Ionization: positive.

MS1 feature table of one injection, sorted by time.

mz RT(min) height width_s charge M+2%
182.968 12.99 3.2e1 11 - -
140.958 12.99 1.1e1 4 - -
127.966 13.00 6.1e0 7 - -
128.948 13.01 1.3e1 4 - -
589.363 13.01 6.1e0 4 - -
385.291 13.02 1.8e1 4 - -
142.994 13.03 1.5e1 9 - -
158.005 13.03 1.1e1 4 - -
130.966 13.03 9.1e0 6 - -
130.005 13.03 6.1e0 6 - -
145.956 13.04 2.0e1 5 - -
156.989 13.04 1.5e1 4 - -
178.995 13.04 9.1e0 4 - -
282.912 13.04 8.6e0 4 - -
113.015 13.05 3.3e1 26 - -
156.986 13.05 1.1e1 4 - -
364.336 13.06 1.5e1 6 - -
128.954 13.06 1.7e1 5 - -
341.269 13.06 1.4e1 4 - -
158.967 13.07 3.8e1 4 - -
243.884 13.07 2.8e1 4 - -
223.986 13.08 1.8e1 7 - -
335.258 13.08 1.6e1 5 - -
101.071 13.10 1.2e1 3 - -
138.973 13.11 1.3e1 3 - -
512.411 13.11 6.1e0 4 - -
531.406 13.12 2.9e1 3 - -
158.962 13.12 3.3e1 6 - -
141.981 13.13 4.1e1 6 - -
158.007 13.14 2.4e1 3 - -
401.289 13.14 6.1e0 5 - -
115.965 13.15 2.9e1 6 - -
144.985 13.15 1.2e1 7 - -
532.391 13.15 7.1e0 5 - -
531.397 13.16 2.2e1 4 - -
112.521 13.16 2.2e1 5 - -
338.280 13.17 6.1e0 5 - -
101.012 13.17 6.1e0 8 - -
143.960 13.17 4.0e1 12 - -
408.360 13.17 9.1e0 6 - -
101.965 13.19 7.1e0 2 - -
101.071 13.20 1.8e1 8 - -
117.959 13.20 1.4e1 11 - -
114.014 13.20 1.3e1 5 - -
114.972 13.20 7.1e0 5 - -
137.969 13.22 1.7e1 4 - -
142.988 13.25 2.0e1 5 - -
313.908 13.25 1.3e1 7 - -
111.975 13.26 8.6e0 4 - -
166.977 13.26 6.1e0 5 - -
417.238 13.27 1.8e1 6 - -
140.955 13.27 1.2e1 4 - -
115.964 13.28 2.5e1 3 - -
145.955 13.28 2.3e1 11 - -
137.964 13.28 8.1e0 3 - -
186.975 13.28 3.4e1 6 - -
100.011 13.28 2.1e1 31 - -
108.963 13.29 9.1e0 4 - -
125.965 13.29 8.1e0 4 - -
183.959 13.29 5.9e0 3 - -
241.890 13.30 2.9e1 8 - -
113.967 13.30 2.6e1 5 - -
408.368 13.30 9.1e0 6 - -
491.169 13.32 8.1e0 2 - -
153.956 13.33 1.2e1 3 - -
130.967 13.34 1.0e1 5 - -
115.968 13.34 3.2e1 14 - -
128.952 13.34 1.1e1 6 - -
178.990 13.35 9.1e0 4 - -
149.023 13.35 7.1e0 2 - -
141.989 13.36 2.8e1 5 - -
158.966 13.37 3.9e1 15 - -
241.884 13.37 2.5e1 5 - -
245.884 13.37 1.6e1 3 - -
335.257 13.37 1.4e1 3 - -
158.008 13.37 1.1e1 6 - -
165.989 13.38 2.3e1 27 - -
140.996 13.39 3.9e1 22 - -
101.006 13.39 7.0e0 7 - -
417.236 13.39 2.1e1 8 - -
491.172 13.39 9.1e0 6 - -
182.189 13.39 7.1e0 4 - -
142.985 13.40 1.6e1 8 - -
526.424 13.41 1.0e1 3 - -
435.249 13.41 9.1e0 5 - -
284.915 13.42 1.8e1 7 - -
186.974 13.44 3.3e1 4 - -
115.966 13.44 3.0e1 26 - -
452.391 13.44 6.1e0 2 - -
223.992 13.45 2.3e1 4 - -
128.947 13.45 9.7e0 3 - -
112.965 13.45 7.8e0 4 - -
140.997 13.45 3.8e1 2 - -
243.884 13.45 3.6e1 6 - -
245.881 13.45 1.5e1 4 - -
178.987 13.45 1.1e1 4 - -
101.504 13.45 9.1e0 4 - -
101.508 13.47 1.5e1 3 - -
137.967 13.47 1.1e1 7 - -
138.971 13.47 9.1e0 3 - -
435.238 13.48 8.1e0 5 - -
466.254 13.50 2.3e1 4 - -
130.969 13.50 1.2e1 5 - -
142.992 13.50 2.2e1 4 - -
337.274 13.51 4.8e1 18 - -
965.528 13.51 1.4e1 3 - -
144.984 13.51 1.1e1 3 - -
101.069 13.52 1.6e1 17 - -
284.916 13.52 1.6e1 6 - -
156.993 13.53 1.2e1 4 - -
140.995 13.54 3.7e1 7 - -
580.217 13.54 1.2e1 4 - -
263.239 13.54 7.1e0 4 - -
541.183 13.55 3.7e1 9 - -
448.255 13.55 3.5e1 14 - -
565.200 13.55 9.1e0 4 - -
509.291 13.56 2.0e1 5 - -
422.370 13.56 7.1e0 4 - -
243.890 13.56 3.1e1 8 - -
335.273 13.56 1.1e1 5 - -
468.393 13.56 9.1e0 3 - -
124.964 13.56 6.1e0 5 - -
302.980 13.57 4.4e1 5 - -
141.983 13.58 4.1e1 5 - -
223.989 13.58 2.3e1 7 - -
101.006 13.58 8.1e0 6 - -
587.367 13.58 6.1e0 5 - -
100.010 13.59 1.6e1 13 - -
483.270 13.60 4.8e1 5 - -
537.186 13.60 3.0e1 13 - -
145.958 13.60 2.3e1 14 - -
271.099 13.60 1.9e1 7 - -
291.121 13.60 9.1e0 6 - -
380.330 13.60 8.1e0 4 - -
113.967 13.61 1.5e1 6 - -
641.103 13.61 1.3e1 4 - -
112.517 13.63 3.1e1 17 - -
165.987 13.63 1.5e1 7 - -
125.969 13.63 1.0e1 12 - -
543.155 13.63 8.1e0 5 - -
633.441 13.63 6.1e0 6 - -
509.280 13.64 1.3e1 3 - -
340.356 13.64 1.1e1 3 - -
269.097 13.64 9.1e0 5 - -
482.394 13.64 6.1e0 3 - -
473.273 13.65 1.7e1 5 - -
443.332 13.65 1.4e1 4 - -
186.981 13.66 3.2e1 6 - -
491.272 13.66 1.9e1 4 - -
245.885 13.66 1.5e1 5 - -
241.882 13.67 2.3e1 8 - -
483.277 13.68 3.1e1 3 - -
141.988 13.68 2.0e1 5 - -
578.203 13.68 1.6e1 4 - -
878.621 13.68 9.6e0 5 - -
487.352 13.69 1.0e1 3 - -
422.368 13.69 9.1e0 3 - -
117.963 13.70 1.4e1 3 - -
114.015 13.70 8.1e0 9 - -
304.975 13.72 1.5e1 3 - -
113.018 13.72 3.1e1 6 - -
158.962 13.72 2.0e1 4 - -
112.089 13.72 1.2e1 5 - -
256.913 13.72 8.1e0 4 - -
580.194 13.72 7.1e0 3 - -
614.483 13.72 6.1e0 9 - -
223.993 13.73 2.3e1 3 - -
290.611 13.73 1.7e1 3 - -
144.982 13.73 1.7e1 4 - -
243.887 13.74 4.3e1 15 - -
195.996 13.74 8.1e0 3 - -
101.508 13.75 1.6e1 4 - -
178.991 13.75 1.1e1 8 - -
141.958 13.76 2.5e1 6 - -
156.994 13.76 1.4e1 7 - -
834.610 13.76 1.3e1 9 - -
100.957 13.76 7.6e0 5 - -
182.189 13.76 7.1e0 7 - -
340.362 13.77 2.5e1 10 - -
158.002 13.77 6.1e0 5 - -
112.519 13.78 3.8e1 8 - -
377.313 13.78 9.1e0 4 - -
862.652 13.78 6.3e0 4 - -
158.966 13.79 2.4e1 4 - -
614.496 13.79 1.1e1 3 - -
313.908 13.79 1.0e1 5 - -
408.372 13.79 9.1e0 3 - -
160.979 13.81 6.1e0 4 - -
895.395 13.82 8.1e0 4 - -
186.984 13.83 3.0e1 4 - -
286.903 13.83 1.2e1 4 - -
140.995 13.83 4.3e1 6 - -
165.990 13.83 2.6e1 4 - -
145.954 13.83 2.6e1 8 - -
100.013 13.84 2.1e1 9 - -
417.240 13.84 1.5e1 5 - -
241.886 13.85 3.0e1 6 - -
158.962 13.87 2.1e1 8 - -
101.507 13.87 1.2e1 7 - -
141.958 13.88 2.4e1 5 - -
